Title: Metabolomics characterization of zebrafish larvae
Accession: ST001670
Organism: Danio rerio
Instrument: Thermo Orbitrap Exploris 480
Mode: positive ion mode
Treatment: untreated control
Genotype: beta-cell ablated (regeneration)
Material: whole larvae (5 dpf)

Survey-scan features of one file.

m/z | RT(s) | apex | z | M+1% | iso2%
77.091 | 648 | 1.1e6 | - | - | -
200.197 | 648 | 7.0e6 | - | - | -
81.045 | 650 | 7.9e5 | - | - | -
199.194 | 650 | 1.2e6 | - | - | -
188.176 | 653 | 7.2e6 | - | - | -
77.091 | 654 | 1.1e6 | - | - | -
206.152 | 665 | 1.9e6 | 2 | 23 | -
77.091 | 672 | 9.4e5 | - | - | -
77.091 | 678 | 9.3e5 | - | - | -
77.091 | 687 | 8.2e5 | - | - | -
77.091 | 694 | 7.9e5 | - | - | -
98.071 | 697 | 8.0e5 | - | - | -
95.115 | 705 | 9.2e5 | - | - | -
118.086 | 736 | 1.4e6 | 1 | 5 | -
140.002 | 741 | 8.0e5 | - | - | -
140.002 | 746 | 9.3e5 | - | - | -
181.028 | 747 | 1.4e6 | - | - | -
140.002 | 754 | 1.0e6 | 1 | 4 | -
140.002 | 763 | 8.6e5 | - | - | -
165.051 | 775 | 2.4e6 | 1 | 11 | 15
